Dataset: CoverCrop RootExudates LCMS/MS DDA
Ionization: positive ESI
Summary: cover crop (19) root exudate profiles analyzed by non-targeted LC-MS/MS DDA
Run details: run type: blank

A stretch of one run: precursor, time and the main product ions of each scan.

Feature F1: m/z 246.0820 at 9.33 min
MODERATE | 205.097,232.116,127.061,145.064,187.110,219.117,172.077,217.099,205.108,232.131,158.099,188.097,79.059,144.088,202.109,117.070,145.097,176.070,145.072,122.956,203.081,231.114,117.058,169.065,189.166,205.115,206.151,163.105,83.011,121.100,193.045,137.031,191.083
INTENSE | 186.089,187.098,124.085

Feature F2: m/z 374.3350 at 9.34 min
MODERATE | 327.343,222.041,122.085,327.376,327.358,333.180,356.358,262.165
INTENSE | 326.340

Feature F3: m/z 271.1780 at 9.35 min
MODERATE | 77.006,195.114,97.112,190.128,97.102,107.093,143.073,145.111,190.117,165.168,167.067,189.129,144.089,169.112,253.189,173.134,67.058,183.118,105.038,144.079,126.135,230.144,190.137,80.058,147.077,173.065,242.102,100.081,101.045,121.104,141.063
INTENSE | 95.086,109.100,81.069,172.124,69.071

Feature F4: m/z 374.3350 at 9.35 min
MODERATE | 118.086,326.327,327.357,356.352,122.078,225.045,327.339,91.055,216.076,293.192,328.177,233.046,338.218,339.233,75.064,271.148,335.159,333.200,334.178,169.005,233.152,235.943,265.155,277.012,333.180,119.085,277.222,303.197,330.765,339.178,58.064,143.030,261.173,287.843,293.139
INTENSE | 326.344

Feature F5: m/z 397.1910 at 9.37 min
FAINT | 357.115
INTENSE | 357.147

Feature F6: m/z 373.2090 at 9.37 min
MODERATE | 228.145,304.274,135.113,243.296,254.163,270.195,272.131,355.238
INTENSE | 333.194,201.091,326.336,326.347,332.261,119.094,332.216,250.918,169.107,183.116,185.093,324.159,339.035,333.235,208.087

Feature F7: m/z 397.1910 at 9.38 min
FAINT | 267.125,341.008,116.081
MODERATE | 397.194,153.115,272.174,216.907
INTENSE | 357.141,357.155

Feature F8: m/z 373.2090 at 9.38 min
MODERATE | 295.125,206.890,217.120,261.152,291.195,355.301,245.058,251.119,279.153,293.193,316.195,330.206
INTENSE | 269.206,313.276,159.122,179.084,180.018,256.026,333.208,187.097,328.324,333.139,332.259

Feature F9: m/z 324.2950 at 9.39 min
MODERATE | 58.075,93.074,111.118,166.968,193.079,194.197,196.965,219.062,239.126,265.189,267.264,269.163,149.060
INTENSE | 307.177,207.066,71.085,169.047,283.204,109.097,183.115,213.066,210.120,163.129,247.121,81.073,109.106,210.131,236.099,267.023,306.184,142.130,235.044,169.094,283.224,228.139,123.123

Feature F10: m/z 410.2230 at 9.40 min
MODERATE | 319.183,251.157,191.105,252.147,238.908,279.152,370.228,241.155,280.135,269.153,311.170,242.136,254.132,250.214,369.251,262.139,146.105,269.168,237.081,265.118,248.889,256.216,270.151,213.039,81.071,251.173,256.139,261.128,193.102,238.855,264.112,315.164,341.198
INTENSE | 251.143,279.136,223.123

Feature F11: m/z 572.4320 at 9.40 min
FAINT | 216.127,447.787
MODERATE | 284.267,215.140
INTENSE | 283.264,215.126

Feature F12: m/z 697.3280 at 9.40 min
MODERATE | 351.117,110.033,587.915,407.053,624.451,614.865,663.327,534.805,679.339,294.186,410.185,575.946,319.082,376.112,359.151,529.210,562.039,536.988,651.168,123.040
INTENSE | 210.087,411.206,597.292,373.180,310.142,656.341,409.194,612.367,211.091

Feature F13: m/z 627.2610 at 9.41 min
MODERATE | 355.250,582.161,506.079,170.160,312.201,524.105,297.290,343.087,594.781
INTENSE | 546.963,319.226,507.283,567.317,609.725,175.144,618.319,430.772,416.215,442.712

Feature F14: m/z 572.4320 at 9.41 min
FAINT | 140.069,246.907,249.235,279.225,305.763,458.977,531.199,234.127,397.814,415.173,182.081,284.278,490.958
MODERATE | 284.263,283.277,351.141,216.130,297.883,554.306,303.102,301.071,329.185,512.262
INTENSE | 215.127,283.261

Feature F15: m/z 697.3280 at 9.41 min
FAINT | 110.039,101.065,367.150,283.054,659.357,492.497,502.985,580.296,211.093,238.215,401.227,412.195,325.665,327.163,404.158,172.118,310.141,348.264,657.207,491.190,597.286,639.202
MODERATE | 210.090,409.198,411.205,652.421,409.177
INTENSE | 697.338

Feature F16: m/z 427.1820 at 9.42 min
INTENSE | 301.169,199.970,386.217,357.251,211.833,365.721,129.070,133.103,409.291,347.094,152.996,345.167,369.240,358.324,387.154,261.149,386.196,246.204,257.155,273.239

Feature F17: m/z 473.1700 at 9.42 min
MODERATE | 433.197,357.168,391.071,415.209,437.303,336.283,251.008,109.065,310.139,357.127,243.109,258.892,352.181,391.157,456.366,259.126,133.099,288.171,304.262,335.198,197.129,268.175,338.133,222.176,239.051,415.270
INTENSE | 351.129

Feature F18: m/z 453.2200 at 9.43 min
MODERATE | 239.129,238.111
INTENSE | 138.066,237.110

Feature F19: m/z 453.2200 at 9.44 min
MODERATE | 239.123,239.133,238.119,353.197
INTENSE | 138.065,237.111

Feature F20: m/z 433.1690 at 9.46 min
MODERATE | 273.151,331.181,333.165,393.259,98.036,170.004,251.134,359.975,384.269,199.051
INTENSE | 172.088,351.112,125.096,345.258,309.087,374.236,267.122,415.317,346.155

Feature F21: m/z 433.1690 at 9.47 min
INTENSE | 253.170,167.128,333.144,318.141,145.000,303.237,393.207,174.131,351.125,235.090,292.176,157.094,158.910,259.080,337.151,94.036,351.086,378.219,392.990

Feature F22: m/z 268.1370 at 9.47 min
MODERATE | 69.032,98.973,252.166,119.084,212.993,210.123,67.053,159.045,167.073,212.112,226.158,255.128,126.132,172.070,196.100,250.158,251.161,81.031,84.964,185.096,225.115,224.134,105.025,167.080
INTENSE | 81.068,95.088,228.235,109.105,211.120,238.072,95.048,145.102,208.130,224.142,198.094,254.113

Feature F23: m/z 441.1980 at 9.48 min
MODERATE | 167.106,357.139,316.126,337.198,279.180,182.105,313.092,244.125,309.279,134.089,212.055,242.054,210.183,119.049,189.029,268.297,360.165,167.098,336.284,124.071,163.002,225.047,315.065,400.222,253.902,303.252,324.326,296.346,357.163,167.010,265.890,283.126,358.144,400.185
INTENSE | 315.115,359.151

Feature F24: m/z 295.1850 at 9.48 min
MODERATE | 265.105,117.040,159.092,121.107,131.087,140.982,250.088,167.088,181.126,217.090,190.115,211.117,107.086,137.064,240.135,123.131,200.145,142.029,278.106,278.181
INTENSE | 245.232,191.115,109.101,147.113,171.096,97.100,99.044,149.129,281.212,163.147,119.088,177.166,280.133,93.070,190.170,111.046

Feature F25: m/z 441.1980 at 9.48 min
MODERATE | 359.159,358.154,329.131,323.295,168.108,141.129,173.056,422.190,167.112,400.170,167.105,225.138,424.225,401.267,110.061,198.046,215.091,282.202,309.289,401.189,89.055,108.083,209.192,413.210,151.069,226.998,273.086,304.156,401.313
INTENSE | 315.123,316.125,359.147,357.143

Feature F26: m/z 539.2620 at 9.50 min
MODERATE | 308.169,368.268,498.202,530.286,224.104,401.026,434.946,480.388
INTENSE | 307.778,372.204,262.258,184.070,165.090,137.060,369.199,181.046,504.355,303.136,369.209,449.239,201.175,440.231,179.088,322.256,521.198,161.021,358.145,401.253

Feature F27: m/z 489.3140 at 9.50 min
MODERATE | 408.105,238.950,329.110,281.973,194.079,363.087,366.118,217.152,324.951,471.004,225.020,311.275,408.142,248.959,336.180,252.096,254.196,312.171,425.313,480.307,449.148,279.094,365.069,365.836,407.140,419.206,431.207,475.248
INTENSE | 367.113,367.097,366.101

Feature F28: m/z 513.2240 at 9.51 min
INTENSE | 281.135,123.047,427.886,467.361,210.097,420.448,122.115,162.947,367.197,295.176,161.092,477.306,152.081,485.212,508.856,325.193,351.133,391.785,453.267,347.073,470.162,495.311,497.262,281.108,370.195,375.212

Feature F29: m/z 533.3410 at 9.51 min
MODERATE | 298.186,357.152,407.776,471.337,175.993,295.221,531.555,347.053,114.096,139.029,315.195,358.242,361.221,418.232,457.267,472.358,217.159,221.139,327.225,390.304,412.042
INTENSE | 533.336,393.238,393.218,412.995,164.937,361.206,487.355,487.292,365.245,407.261,152.088,410.145,485.140,301.030,336.299

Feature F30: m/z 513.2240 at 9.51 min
INTENSE | 351.129,357.144,357.158,456.773,368.342,177.087,328.234,404.273,238.106,293.195,324.241,139.108,198.998,133.086,208.057,291.195,337.247,429.803,455.236,331.137,431.338,453.220,475.068,281.998,351.142,361.290,392.155,455.109

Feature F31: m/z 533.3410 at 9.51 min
MODERATE | 188.100,399.222,440.364,435.317,258.095,338.144,410.136,411.151,453.186,488.254,166.097,241.084,432.125,449.253,219.032,222.110,451.127,145.096,283.987,325.157
INTENSE | 361.206,393.237,333.203,365.233,375.213,425.247,328.158,283.173,350.124,161.970,357.141,211.131,340.975,419.087,502.853,410.125

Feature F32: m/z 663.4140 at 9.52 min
MODERATE | 314.109,407.216,424.273,176.035,396.973,556.487,605.279,605.295,617.370,332.182,357.154,404.840
INTENSE | 397.141,301.174,441.305,82.945,609.399,263.181,443.216,493.246,628.438,373.113,362.199,564.301,618.361

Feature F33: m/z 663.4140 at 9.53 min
MODERATE | 465.195,491.325,600.476,413.351,514.165,369.091,362.171,523.291,290.004,604.359,301.075,394.802,637.381,140.069,660.816,161.124,230.122,296.869,305.225,357.154,536.658
INTENSE | 663.415

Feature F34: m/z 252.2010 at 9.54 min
MODERATE | 208.032,211.063,210.131,168.093,210.184,211.145,98.983,164.034,189.173,147.008,166.077,133.097,223.105,235.016,105.069,121.103,128.102,132.088,181.098,192.973,210.096,211.104,230.972,237.134,112.079,205.099
INTENSE | 123.122,152.113,196.177,181.115,67.054,164.087,209.122,212.058,105.057,223.142

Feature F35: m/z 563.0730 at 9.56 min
MODERATE | 325.293,509.529,307.199,454.777,457.217,206.898,441.796,481.083,500.324,397.989,440.801,520.415,245.115,449.234,467.511,225.076,369.378,370.235,435.275,535.278,111.115,344.995,519.314,202.179,343.870,457.259,555.269
INTENSE | 563.073,549.434,413.222

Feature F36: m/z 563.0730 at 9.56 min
INTENSE | 235.127,439.808,441.814,445.301,250.891,417.111,329.198,476.707,259.083,441.799,429.930,481.083,323.208,552.703,58.063,375.026,111.963,219.138,435.234,493.228,504.340,139.909,253.105,400.721,429.744,545.328

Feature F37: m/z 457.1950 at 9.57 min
MODERATE | 193.104,390.241,95.085,124.009,159.126,191.179,273.156,274.090,290.230,335.159,373.119,384.212,401.163,247.142,273.184,333.214,416.264,439.359
INTENSE | 327.147,421.351,149.984,439.264,398.291,371.999,191.143,382.215,305.221,215.144,231.172,316.186,221.145,440.232,137.092,221.964,273.194,276.072

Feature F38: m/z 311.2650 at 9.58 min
MODERATE | 69.076,81.069,155.082,235.131,266.171
INTENSE | 95.089,67.057,188.108,293.201,189.174,211.233,109.107,279.133,135.120,195.106,221.147,123.122,270.233,296.164,134.071,212.147,265.118,109.101,85.100,137.141,168.102,97.103,183.921,241.078,93.072,107.084,142.077,173.010,205.027,311.269,279.122

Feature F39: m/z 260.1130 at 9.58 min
MODERATE | 244.120,218.114,148.081,93.076,246.124,136.929,95.087,190.124,98.100,231.093,165.126,219.114,145.100,221.125,256.205,98.975,103.057,205.093,230.103,67.052,114.060,124.091,131.077,185.041,192.096,204.169
INTENSE | 245.119

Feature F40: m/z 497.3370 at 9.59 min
MODERATE | 123.117,292.172,303.193,141.024,223.056,306.168,378.247,461.938,195.063,354.145,400.327,457.310,98.985,148.931,289.215,319.217,357.154,395.256,450.361
INTENSE | 293.175,497.338,330.040,439.252,210.080,308.172,331.230,251.237,210.037,409.184,332.780,236.094,345.170
